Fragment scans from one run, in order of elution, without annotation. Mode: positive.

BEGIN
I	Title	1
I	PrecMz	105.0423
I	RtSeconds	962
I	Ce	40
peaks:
77.039 (35) | 95.049 (100) | 100.083 (21)
105.045 (42)
END

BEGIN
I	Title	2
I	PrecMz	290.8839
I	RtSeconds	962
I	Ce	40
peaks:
128.953 (11) | 144.927 (100) | 228.862 (2)
250.892 (3) | 290.884 (6)
END

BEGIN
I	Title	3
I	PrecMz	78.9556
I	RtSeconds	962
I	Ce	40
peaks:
51.132 (3) | 53.518 (2) | 55.785 (3)
61.011 (33) | 62.018 (9) | 62.990 (4)
63.998 (100) | 67.479 (2) | 70.503 (2)
70.984 (2) | 78.956 (27)
END

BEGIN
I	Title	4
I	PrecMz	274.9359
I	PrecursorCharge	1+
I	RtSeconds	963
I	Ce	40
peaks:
128.953 (100) | 234.918 (6)
END

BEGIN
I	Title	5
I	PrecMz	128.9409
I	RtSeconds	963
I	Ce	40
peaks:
62.982 (100) | 84.963 (8)
END

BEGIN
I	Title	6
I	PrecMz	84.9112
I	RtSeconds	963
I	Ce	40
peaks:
68.024 (2) | 84.911 (100)
END

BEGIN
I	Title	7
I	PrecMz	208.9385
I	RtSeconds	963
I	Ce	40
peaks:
62.982 (2) | 128.953 (100)
END

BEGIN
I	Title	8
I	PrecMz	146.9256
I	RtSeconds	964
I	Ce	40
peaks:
84.044 (14) | 91.054 (19) | 103.054 (13)
113.056 (8) | 119.086 (12) | 123.964 (26)
130.050 (13) | 146.925 (100)
END

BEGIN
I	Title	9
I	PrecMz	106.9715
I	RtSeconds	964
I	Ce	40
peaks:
62.982 (100) | 79.054 (17) | 91.054 (30)
105.070 (11)
END

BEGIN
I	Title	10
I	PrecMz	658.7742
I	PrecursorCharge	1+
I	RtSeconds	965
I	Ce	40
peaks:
128.953 (100) | 658.775 (22)
END

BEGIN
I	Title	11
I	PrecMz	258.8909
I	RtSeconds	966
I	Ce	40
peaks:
81.095 (26) | 89.614 (30) | 157.138 (31)
205.374 (29) | 230.505 (35) | 258.890 (100)
END

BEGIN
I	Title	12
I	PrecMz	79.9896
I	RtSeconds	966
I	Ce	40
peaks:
80.025 (2) | 80.049 (100)
END

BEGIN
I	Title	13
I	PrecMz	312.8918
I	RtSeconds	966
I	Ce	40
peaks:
91.054 (100) | 105.044 (3) | 128.954 (3)
144.927 (50) | 149.023 (37) | 193.133 (4)
250.891 (13)
END

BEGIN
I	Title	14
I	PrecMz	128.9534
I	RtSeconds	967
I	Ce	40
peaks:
55.255 (3) | 62.982 (19) | 84.310 (2)
128.953 (100)
END

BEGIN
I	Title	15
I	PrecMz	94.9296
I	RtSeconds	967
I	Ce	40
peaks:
62.914 (4) | 67.054 (33) | 68.049 (5)
93.070 (5) | 94.930 (100)
END

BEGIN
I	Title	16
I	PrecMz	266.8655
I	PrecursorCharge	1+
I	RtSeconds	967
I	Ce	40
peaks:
144.927 (22) | 160.901 (100)
END

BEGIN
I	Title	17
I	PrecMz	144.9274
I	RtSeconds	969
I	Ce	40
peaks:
50.921 (4) | 51.063 (4) | 51.507 (4)
58.700 (4) | 71.384 (4) | 144.927 (100)
END

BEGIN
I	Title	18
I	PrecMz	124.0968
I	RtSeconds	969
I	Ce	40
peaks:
81.045 (16) | 83.060 (100) | 104.124 (17)
107.061 (25)
END

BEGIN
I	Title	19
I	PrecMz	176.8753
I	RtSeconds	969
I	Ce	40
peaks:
149.023 (5) | 158.961 (100) | 176.875 (6)
END

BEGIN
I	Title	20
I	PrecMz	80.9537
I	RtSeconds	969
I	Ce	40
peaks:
53.039 (16) | 65.993 (25) | 79.054 (89)
80.954 (100)
END

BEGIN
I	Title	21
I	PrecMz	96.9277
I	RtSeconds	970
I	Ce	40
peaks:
55.054 (6) | 69.070 (7) | 79.054 (7)
82.084 (5) | 96.928 (100)
END

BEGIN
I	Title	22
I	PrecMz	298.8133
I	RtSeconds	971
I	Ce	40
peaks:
160.901 (16) | 176.875 (100)
END

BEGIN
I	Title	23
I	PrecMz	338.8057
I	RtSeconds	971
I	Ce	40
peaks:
160.901 (20) | 176.875 (100) | 282.839 (4)
END

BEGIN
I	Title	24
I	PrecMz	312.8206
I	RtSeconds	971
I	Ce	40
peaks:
91.054 (92) | 140.837 (2) | 144.927 (8)
149.023 (36) | 193.133 (2) | 194.899 (41)
196.878 (5) | 210.872 (12) | 250.892 (3)
294.809 (3) | 304.297 (3) | 312.820 (100)
END

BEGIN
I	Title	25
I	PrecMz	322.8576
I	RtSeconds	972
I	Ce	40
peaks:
144.928 (5) | 160.901 (100) | 176.875 (87)
216.868 (5) | 266.866 (3) | 282.840 (2)
END

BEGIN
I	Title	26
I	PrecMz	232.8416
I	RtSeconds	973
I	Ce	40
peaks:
176.875 (100) | 229.695 (2)
END

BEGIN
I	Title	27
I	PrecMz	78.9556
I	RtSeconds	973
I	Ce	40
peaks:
52.412 (7) | 61.011 (19) | 63.998 (72)
78.956 (100)
END

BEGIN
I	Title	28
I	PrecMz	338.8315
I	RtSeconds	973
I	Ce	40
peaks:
160.901 (17) | 176.875 (100) | 232.841 (2)
282.840 (3)
END

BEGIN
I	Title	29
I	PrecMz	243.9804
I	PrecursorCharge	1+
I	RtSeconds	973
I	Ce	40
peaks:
77.927 (6) | 125.907 (6) | 210.168 (6)
243.980 (100)
END

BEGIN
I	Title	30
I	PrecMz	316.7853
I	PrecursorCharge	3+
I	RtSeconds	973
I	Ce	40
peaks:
176.875 (71) | 178.873 (100) | 228.953 (3)
END

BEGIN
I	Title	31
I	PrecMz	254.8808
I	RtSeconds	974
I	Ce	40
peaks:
50.980 (20) | 52.915 (23) | 61.028 (22)
66.912 (26) | 69.923 (25) | 98.984 (58)
163.023 (28) | 182.136 (24) | 182.156 (24)
215.084 (26) | 236.871 (45) | 254.882 (100)
END

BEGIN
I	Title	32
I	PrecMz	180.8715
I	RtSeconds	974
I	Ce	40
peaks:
79.054 (2) | 101.130 (2) | 107.085 (3)
121.100 (3) | 123.081 (4) | 135.116 (3)
163.111 (2) | 163.147 (2) | 180.871 (100)
END

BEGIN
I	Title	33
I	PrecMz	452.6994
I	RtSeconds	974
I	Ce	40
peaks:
176.875 (100) | 314.787 (6)
END

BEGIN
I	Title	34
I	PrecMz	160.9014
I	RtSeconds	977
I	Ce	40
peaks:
76.040 (2) | 93.933 (2) | 128.860 (2)
130.109 (2) | 160.901 (100)
END

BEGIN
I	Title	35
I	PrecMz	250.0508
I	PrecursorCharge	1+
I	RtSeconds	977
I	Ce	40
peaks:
160.967 (33) | 236.747 (2) | 250.051 (100)
END

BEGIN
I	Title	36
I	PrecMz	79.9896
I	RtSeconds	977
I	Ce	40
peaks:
61.168 (87) | 67.106 (81) | 77.322 (100)
END

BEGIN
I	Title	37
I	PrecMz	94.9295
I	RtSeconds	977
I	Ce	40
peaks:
67.515 (4) | 85.520 (4) | 94.930 (100)
END

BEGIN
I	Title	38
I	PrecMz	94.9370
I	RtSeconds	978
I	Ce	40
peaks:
67.054 (100)
END

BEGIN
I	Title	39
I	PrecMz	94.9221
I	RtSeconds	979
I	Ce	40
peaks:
78.071 (100)
END

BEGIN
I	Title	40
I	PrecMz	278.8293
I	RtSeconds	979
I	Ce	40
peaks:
57.070 (8) | 121.028 (2) | 149.023 (100)
176.875 (15) | 178.873 (36)
END

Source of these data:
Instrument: Thermo Q Exactive HF-X Orbitrap
Run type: pooled QC
Method: data-dependent MS/MS, positive mode
Run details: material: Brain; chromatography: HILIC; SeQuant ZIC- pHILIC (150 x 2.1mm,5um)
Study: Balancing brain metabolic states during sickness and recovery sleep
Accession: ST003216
